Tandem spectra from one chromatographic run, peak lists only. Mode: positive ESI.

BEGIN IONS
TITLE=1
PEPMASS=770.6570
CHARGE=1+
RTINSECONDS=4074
189.154 32
267.251 15
294.362 10
317.145 11
466.348 27
489.548 14
491.403 42
517.461 42
547.563 7
571.614 44
577.652 8
646.874 16
712.063 57
712.707 23
753.769 100
754.451 16
760.232 7
END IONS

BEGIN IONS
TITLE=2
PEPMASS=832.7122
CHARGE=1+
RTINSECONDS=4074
184.031 76
185.070 22
186.095 5
550.507 6
575.597 7
576.552 6
579.515 7
647.780 9
649.847 3
689.874 6
690.655 6
691.787 100
692.639 5
720.501 5
745.596 10
773.732 10
775.827 5
777.523 3
801.476 3
814.959 27
815.934 7
END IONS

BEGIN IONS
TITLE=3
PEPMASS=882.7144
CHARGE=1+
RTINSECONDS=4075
184.081 100
504.557 14
599.669 41
600.760 30
601.791 47
617.344 16
625.769 18
628.654 20
629.668 25
676.831 22
684.706 12
699.838 38
758.879 20
766.721 15
813.642 19
821.032 14
822.953 50
823.774 55
825.066 15
825.744 13
839.733 88
849.735 14
863.153 17
864.473 87
865.204 29
868.727 12
874.431 13
877.228 16
END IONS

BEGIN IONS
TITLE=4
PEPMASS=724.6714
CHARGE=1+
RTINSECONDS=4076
91.053 11
93.069 9
95.084 13
105.069 10
107.084 9
109.100 10
119.084 13
120.964 7
121.099 9
129.053 14
131.084 10
133.099 11
135.115 12
164.005 9
184.070 10
203.176 13
266.280 23
269.223 8
279.263 8
312.325 8
313.268 17
340.355 8
361.268 100
364.256 34
451.409 10
681.472 9
688.698 8
706.695 62
END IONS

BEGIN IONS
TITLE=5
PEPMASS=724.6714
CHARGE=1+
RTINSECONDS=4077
313.223 69
341.318 6
361.349 24
364.255 86
423.431 7
451.430 82
453.534 3
563.613 4
666.552 11
681.512 19
688.820 4
689.706 100
706.693 90
707.668 82
END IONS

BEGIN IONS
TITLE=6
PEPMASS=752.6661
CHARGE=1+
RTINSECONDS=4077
95.084 50
97.100 20
109.100 41
111.115 10
121.099 20
123.115 24
135.115 15
137.130 13
184.070 9
211.202 11
265.249 16
361.268 20
389.299 15
453.387 100
465.387 34
467.402 41
479.402 51
481.418 55
493.418 38
495.434 9
507.432 71
509.449 17
521.448 26
535.464 45
549.479 28
563.494 37
577.511 20
591.525 30
END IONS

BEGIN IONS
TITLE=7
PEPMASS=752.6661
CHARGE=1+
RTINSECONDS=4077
361.261 8
364.266 12
389.318 5
392.307 33
439.412 10
453.398 100
465.442 29
467.441 42
479.432 44
481.470 72
493.453 31
495.513 14
507.485 64
509.455 26
521.490 24
535.500 46
537.538 4
549.512 36
563.532 48
577.539 29
591.553 39
611.542 4
709.576 5
717.675 5
734.831 12
735.690 35
END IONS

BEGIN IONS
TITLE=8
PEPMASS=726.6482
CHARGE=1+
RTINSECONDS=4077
95.084 30
97.100 8
109.100 21
111.115 6
123.115 14
137.131 8
141.125 5
151.146 4
155.141 4
169.156 4
183.172 5
211.202 8
225.218 5
239.233 14
337.270 4
363.283 5
425.356 5
439.372 18
453.387 100
467.402 40
481.418 57
495.434 13
509.449 29
523.464 27
537.479 22
551.495 24
565.511 12
END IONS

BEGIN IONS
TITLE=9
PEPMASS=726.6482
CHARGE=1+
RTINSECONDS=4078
364.240 6
425.468 5
439.396 19
453.409 100
467.442 42
481.441 65
495.442 16
509.492 34
523.497 32
537.522 33
551.525 38
565.543 18
691.672 4
708.749 6
709.628 5
END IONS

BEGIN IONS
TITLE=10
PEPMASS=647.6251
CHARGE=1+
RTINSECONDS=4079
95.084 30
97.100 100
98.103 5
109.100 21
111.115 48
121.099 5
123.115 11
125.131 10
135.115 4
137.130 4
239.233 3
297.274 4
441.285 3
END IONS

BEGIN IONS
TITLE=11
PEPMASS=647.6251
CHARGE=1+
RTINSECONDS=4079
149.060 3
165.170 3
219.164 3
233.190 4
247.196 4
261.248 3
275.322 3
297.265 5
373.387 58
391.404 100
END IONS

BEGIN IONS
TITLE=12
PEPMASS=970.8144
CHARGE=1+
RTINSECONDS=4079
93.031 3
94.054 5
109.100 4
155.902 4
184.070 100
185.072 8
186.914 4
211.873 4
244.301 4
248.775 4
274.726 4
300.009 5
313.268 10
331.378 4
390.031 10
501.470 5
645.449 4
759.758 4
825.395 4
833.665 4
842.764 4
END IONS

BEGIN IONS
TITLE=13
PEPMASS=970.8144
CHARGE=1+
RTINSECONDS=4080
343.259 15
534.372 14
537.872 13
557.429 17
574.706 14
576.662 12
646.461 16
688.498 15
691.627 16
773.880 18
783.591 12
824.847 11
896.064 14
908.857 12
910.193 29
910.921 34
911.860 18
913.651 14
925.292 14
926.283 13
927.063 13
934.323 13
938.455 12
952.093 62
952.938 100
953.844 27
954.935 18
961.286 23
END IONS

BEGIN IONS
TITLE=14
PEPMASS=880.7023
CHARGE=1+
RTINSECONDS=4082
183.993 100
697.834 5
717.758 3
739.738 33
757.746 5
820.734 12
821.665 63
837.765 56
863.432 4
END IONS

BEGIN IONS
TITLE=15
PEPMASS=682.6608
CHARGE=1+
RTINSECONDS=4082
283.200 11
297.231 11
311.262 25
339.383 13
371.213 12
383.195 36
417.191 11
423.318 11
433.488 13
438.393 14
502.538 15
504.790 21
516.532 11
520.495 10
525.378 12
536.465 15
537.717 11
563.687 15
605.505 10
611.817 10
623.376 13
636.509 11
646.738 29
647.662 15
656.209 16
661.993 14
664.421 45
665.515 100
END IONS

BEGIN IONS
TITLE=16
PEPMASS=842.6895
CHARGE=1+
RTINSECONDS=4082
184.031 100
367.082 5
377.366 5
403.252 5
503.380 6
513.805 8
532.621 6
540.774 8
545.538 4
546.557 10
560.803 5
585.482 9
586.656 44
599.518 13
600.916 10
601.619 5
674.528 6
718.703 5
719.804 7
744.734 16
769.380 6
783.665 9
784.693 12
786.920 8
824.765 28
825.443 7
839.127 8
840.996 4
END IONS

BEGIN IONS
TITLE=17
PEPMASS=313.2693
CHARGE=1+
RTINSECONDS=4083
95.084 36
97.100 11
103.074 6
109.100 21
111.115 3
117.089 3
121.099 1
123.115 10
125.094 1
131.105 2
135.115 1
137.130 4
139.110 1
151.146 1
173.151 1
187.167 1
221.223 1
239.233 5
257.244 21
313.269 100
END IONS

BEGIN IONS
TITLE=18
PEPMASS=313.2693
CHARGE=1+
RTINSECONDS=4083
71.059 4
81.109 8
83.106 13
95.065 23
109.083 17
123.099 15
125.088 6
137.136 10
139.095 4
151.106 10
165.173 7
221.152 15
239.194 88
257.241 100
295.276 5
END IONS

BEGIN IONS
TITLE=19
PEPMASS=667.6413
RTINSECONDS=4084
311.322 4
313.238 12
314.240 21
315.239 10
649.684 100
END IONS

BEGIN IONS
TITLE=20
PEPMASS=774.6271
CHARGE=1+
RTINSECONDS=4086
184.112 100
185.019 7
280.708 9
375.384 9
381.166 10
391.195 9
420.349 14
432.210 7
450.489 12
467.371 4
473.684 21
496.350 8
517.608 19
522.362 8
531.646 5
574.557 24
595.349 11
601.325 20
602.574 12
714.811 7
731.539 12
733.010 32
756.829 34
END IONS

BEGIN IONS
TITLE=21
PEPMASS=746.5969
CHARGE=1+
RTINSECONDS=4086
183.974 100
185.089 11
490.431 3
605.727 3
606.556 5
704.581 11
728.723 5
729.791 9
END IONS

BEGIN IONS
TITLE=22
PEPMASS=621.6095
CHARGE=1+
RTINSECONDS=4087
92.913 5
95.084 100
97.100 52
99.115 16
109.100 69
111.115 27
123.115 40
125.132 9
137.130 18
176.939 4
207.957 5
239.233 16
257.242 9
297.274 18
347.356 5
352.182 5
352.217 4
381.368 7
429.353 5
489.092 4
516.051 6
568.521 5
569.378 4
621.603 8
END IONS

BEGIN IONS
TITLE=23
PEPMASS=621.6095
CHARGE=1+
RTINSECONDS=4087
113.129 5
127.108 7
137.094 8
141.016 26
155.121 42
169.089 36
183.189 43
197.129 26
207.120 5
211.249 41
225.250 36
239.153 44
257.205 6
263.284 15
267.309 9
281.291 41
291.314 28
297.266 41
305.291 8
309.352 74
337.311 6
347.321 67
353.380 14
365.392 100
381.425 16
433.248 5
565.161 17
603.624 24
END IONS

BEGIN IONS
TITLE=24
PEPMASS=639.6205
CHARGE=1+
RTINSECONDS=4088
205.165 27
270.090 33
278.105 23
283.277 47
311.276 33
313.148 69
369.306 23
525.449 82
528.695 66
544.372 53
552.497 35
573.615 86
579.433 18
582.447 86
583.197 48
593.500 31
597.241 46
612.640 46
621.664 17
622.702 100
END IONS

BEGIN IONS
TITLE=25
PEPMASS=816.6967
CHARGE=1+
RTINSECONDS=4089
184.041 100
185.101 11
313.179 4
507.598 4
549.626 8
561.596 9
563.592 26
565.644 13
586.659 29
600.839 12
671.854 9
672.906 8
673.605 13
684.427 13
691.609 7
693.676 29
694.658 23
719.523 9
783.998 16
786.567 30
787.346 5
799.479 11
800.695 14
805.205 24
END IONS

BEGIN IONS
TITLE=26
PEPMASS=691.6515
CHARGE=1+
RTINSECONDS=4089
93.069 9
95.084 56
96.088 7
97.064 5
97.100 100
107.084 8
109.100 53
110.103 6
111.115 60
121.099 30
123.115 23
125.131 15
135.115 29
137.130 11
139.110 7
149.130 19
151.146 9
163.146 9
165.161 5
167.140 4
177.161 4
184.070 21
247.238 22
265.249 44
266.253 5
339.284 40
599.611 4
691.644 51
END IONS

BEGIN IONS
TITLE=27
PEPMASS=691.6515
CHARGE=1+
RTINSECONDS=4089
265.182 3
339.272 33
673.686 100
END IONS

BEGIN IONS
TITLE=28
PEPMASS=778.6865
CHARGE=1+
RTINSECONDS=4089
95.084 8
109.100 4
121.099 4
123.115 4
135.115 6
141.125 3
184.070 100
185.074 23
186.075 11
265.248 7
479.402 40
493.418 10
507.432 8
575.497 3
589.509 7
603.525 11
617.541 4
654.604 5
END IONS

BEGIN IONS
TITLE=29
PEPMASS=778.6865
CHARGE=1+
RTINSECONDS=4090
166.096 11
184.081 86
185.135 16
301.794 20
371.271 13
412.301 12
493.537 60
506.424 27
507.578 17
589.604 100
593.923 19
595.449 52
632.609 17
633.639 35
654.639 54
655.694 32
669.370 12
708.571 21
719.357 13
737.612 20
753.939 46
760.539 72
761.857 64
766.372 49
END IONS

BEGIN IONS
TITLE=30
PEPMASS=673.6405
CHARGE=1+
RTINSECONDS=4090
93.069 5
95.084 32
97.100 100
107.084 5
109.100 21
111.115 44
121.099 15
123.115 11
125.131 9
135.115 10
137.130 4
149.130 7
163.146 3
247.239 4
265.249 4
323.290 3
END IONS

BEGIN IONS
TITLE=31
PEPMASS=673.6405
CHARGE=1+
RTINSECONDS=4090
205.229 3
233.195 5
247.195 5
261.300 4
265.267 4
275.325 5
289.248 4
307.309 4
321.372 4
335.316 3
373.393 55
391.416 100
417.416 4
655.643 13
END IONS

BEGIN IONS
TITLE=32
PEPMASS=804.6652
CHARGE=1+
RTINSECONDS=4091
184.051 100
185.048 14
186.193 5
463.168 4
507.547 4
522.784 16
548.489 5
549.445 5
551.039 10
552.558 4
593.659 4
601.767 4
663.783 8
767.696 4
769.639 6
786.907 21
787.746 6
795.276 4
END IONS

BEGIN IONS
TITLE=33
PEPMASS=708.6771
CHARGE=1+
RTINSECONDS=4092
184.061 9
185.109 4
339.287 6
340.359 18
351.378 4
369.378 6
370.389 7
394.831 4
425.464 10
448.687 3
563.700 12
567.715 4
582.479 8
585.625 10
648.525 7
663.586 27
664.487 5
667.234 7
673.053 4
673.802 11
679.297 3
690.716 100
691.536 77
692.547 8
700.097 6
END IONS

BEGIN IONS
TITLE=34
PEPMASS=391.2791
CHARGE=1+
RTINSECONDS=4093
83.115 13
111.108 7
111.844 13
121.144 48
167.125 9
195.147 32
233.950 10
237.127 13
239.297 13
249.128 13
253.280 16
263.316 23
265.288 10
272.015 20
273.298 12
275.285 11
278.287 19
279.209 18
293.335 47
305.203 16
315.329 22
331.114 7
337.307 20
348.341 12
349.368 22
363.343 60
373.396 100
374.330 32
END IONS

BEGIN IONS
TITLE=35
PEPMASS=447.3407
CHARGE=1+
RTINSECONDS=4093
99.129 12
141.142 54
148.930 5
289.149 100
291.093 5
294.330 4
307.244 41
321.123 7
359.291 5
361.362 6
363.258 8
381.318 3
386.270 4
389.657 6
415.335 7
429.340 48
430.321 5
431.098 10
437.302 8
END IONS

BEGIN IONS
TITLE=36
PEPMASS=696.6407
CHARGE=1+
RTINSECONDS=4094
311.232 82
312.289 5
313.327 3
379.271 4
398.231 3
423.441 4
425.487 23
437.474 5
451.396 3
535.620 34
549.533 5
572.471 3
578.179 4
586.488 4
599.677 5
607.835 4
636.627 4
638.303 8
653.501 5
660.610 4
661.605 7
678.628 83
679.486 100
680.444 12
END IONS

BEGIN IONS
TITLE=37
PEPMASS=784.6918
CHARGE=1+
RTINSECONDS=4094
184.046 12
264.278 14
443.375 8
488.253 24
500.722 13
501.582 24
502.467 100
528.810 7
530.844 8
542.404 9
545.554 7
556.495 9
560.621 11
568.420 7
577.575 16
579.162 7
598.783 7
601.538 22
612.481 15
626.683 20
639.488 6
713.865 8
725.531 56
740.840 8
757.574 9
766.829 21
767.927 11
778.275 12
END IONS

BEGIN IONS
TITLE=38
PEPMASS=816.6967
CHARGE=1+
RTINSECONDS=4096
184.119 100
253.101 7
313.371 5
393.441 3
463.358 6
476.209 7
495.599 9
507.999 3
533.587 13
534.357 9
564.681 8
565.336 15
586.698 27
587.646 5
605.637 10
675.738 12
693.693 6
697.786 5
757.673 22
770.923 9
773.828 7
798.978 20
799.898 8
END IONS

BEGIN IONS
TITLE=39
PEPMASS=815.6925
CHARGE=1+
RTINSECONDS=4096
184.173 79
253.231 11
259.181 15
458.364 15
489.117 14
491.302 42
505.166 48
533.439 10
547.720 23
561.572 100
563.807 12
577.639 17
585.755 50
591.529 18
617.737 21
636.597 38
683.558 13
691.808 9
727.730 8
738.801 14
763.775 39
782.058 35
782.938 16
787.783 12
789.131 15
797.640 74
814.021 20
END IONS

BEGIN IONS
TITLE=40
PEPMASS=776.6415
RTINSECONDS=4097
183.997 100
185.054 6
186.170 6
385.363 6
425.341 4
473.462 3
505.441 4
511.514 4
520.663 4
536.706 4
576.603 3
611.712 10
633.644 8
662.587 3
702.713 7
719.188 4
758.678 9
END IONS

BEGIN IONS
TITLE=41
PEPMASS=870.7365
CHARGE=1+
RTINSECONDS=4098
184.105 100
280.918 26
429.279 20
461.327 19
462.553 29
463.385 16
487.341 16
488.357 15
489.327 27
543.493 98
558.378 23
589.464 99
591.622 22
598.615 18
617.633 19
630.764 18
643.592 41
724.863 25
746.037 21
746.737 71
783.794 12
788.875 13
810.748 22
813.017 19
837.471 12
841.870 12
849.899 18
853.531 14
END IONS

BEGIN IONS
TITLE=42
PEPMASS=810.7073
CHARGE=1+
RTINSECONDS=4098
120.965 5
146.979 24
164.006 4
184.070 100
207.995 15
264.264 13
605.531 5
627.518 13
751.543 5
767.580 4
END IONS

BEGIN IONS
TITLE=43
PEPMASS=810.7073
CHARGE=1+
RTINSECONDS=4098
266.278 6
370.235 4
390.415 5
478.423 8
502.581 7
526.716 4
619.559 6
624.545 6
627.421 14
630.667 37
632.870 6
648.638 14
664.748 5
723.907 3
751.699 100
767.718 12
774.278 4
788.104 4
790.128 4
793.475 5
795.041 5
801.777 8
802.552 3
END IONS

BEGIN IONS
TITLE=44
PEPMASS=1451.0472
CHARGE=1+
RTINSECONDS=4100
573.514 10
575.529 35
576.544 29
577.580 10
601.903 24
602.651 9
775.612 6
845.595 8
847.578 13
848.957 18
849.638 42
850.498 44
852.325 6
855.577 18
856.561 14
858.618 6
873.663 38
874.602 38
875.476 100
876.580 99
877.594 26
878.561 7
1168.647 7
1199.571 10
1295.884 7
1373.111 8
1394.566 7
1433.056 18
END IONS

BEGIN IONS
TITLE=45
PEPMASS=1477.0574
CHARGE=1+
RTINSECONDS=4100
533.422 5
577.778 4
601.601 29
602.633 26
603.706 6
857.550 3
858.651 6
873.556 14
874.603 12
875.602 94
876.515 100
877.518 7
878.457 14
900.607 9
1458.892 7
END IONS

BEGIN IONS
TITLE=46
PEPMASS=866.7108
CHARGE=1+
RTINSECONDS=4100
91.053 5
93.069 5
95.084 15
97.100 5
105.069 5
107.084 5
109.100 11
111.116 3
117.068 4
119.084 5
121.099 9
123.115 5
131.083 6
133.099 4
135.115 7
145.099 4
146.980 8
183.171 3
184.070 100
207.995 6
237.217 3
293.222 4
521.448 46
567.432 6
595.462 6
621.479 5
649.509 5
683.651 7
END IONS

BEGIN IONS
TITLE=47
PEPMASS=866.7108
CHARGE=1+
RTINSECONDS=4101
184.116 5
284.792 3
399.360 4
460.272 4
509.475 5
521.650 4
536.681 6
636.629 5
661.802 6
681.695 4
683.703 19
711.079 4
780.153 4
806.661 5
807.698 100
823.653 10
847.006 3
848.322 6
849.819 8
END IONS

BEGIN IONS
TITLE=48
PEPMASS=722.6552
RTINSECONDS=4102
184.071 100
185.074 28
186.075 11
END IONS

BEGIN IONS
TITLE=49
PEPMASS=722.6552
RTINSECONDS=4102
184.033 41
185.077 10
186.050 7
364.302 7
425.401 78
439.377 3
449.412 6
451.544 16
463.481 6
465.499 4
561.641 50
581.756 3
596.399 6
662.660 5
679.266 4
687.238 5
704.591 23
705.573 100
706.608 4
END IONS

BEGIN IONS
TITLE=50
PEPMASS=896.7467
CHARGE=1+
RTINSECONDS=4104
184.098 18
464.352 13
487.207 23
488.199 45
492.409 49
558.434 44
565.603 20
569.548 27
572.409 28
600.723 14
611.501 22
613.457 57
614.642 19
615.821 18
616.563 19
623.151 20
625.591 17
632.545 21
652.398 14
689.690 16
742.572 14
810.833 15
837.675 100
853.623 17
868.495 25
877.899 17
878.867 97
894.918 20
END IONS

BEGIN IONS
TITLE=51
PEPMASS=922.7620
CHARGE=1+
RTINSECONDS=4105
305.890 12
462.465 14
467.416 42
489.530 19
490.485 16
491.363 16
503.614 15
507.460 45
520.410 16
575.591 30
591.615 22
599.468 16
640.252 18
648.784 11
667.797 13
717.794 10
735.790 15
739.741 25
746.757 20
763.494 13
764.792 12
862.721 27
863.732 100
864.794 17
879.648 10
888.816 23
904.858 85
905.645 19
END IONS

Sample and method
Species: Homo sapiens
MS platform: LTQ Orbitrap Velos
Study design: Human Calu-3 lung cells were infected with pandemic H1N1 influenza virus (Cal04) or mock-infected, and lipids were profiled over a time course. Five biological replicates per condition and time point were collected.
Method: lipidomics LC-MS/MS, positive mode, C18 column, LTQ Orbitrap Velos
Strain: Calu-3
Extract: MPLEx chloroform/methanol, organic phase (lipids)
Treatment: pandemic H1N1 influenza virus (Cal04)
Time: 36 h
Material: cultured lung cells, lipid extract
Data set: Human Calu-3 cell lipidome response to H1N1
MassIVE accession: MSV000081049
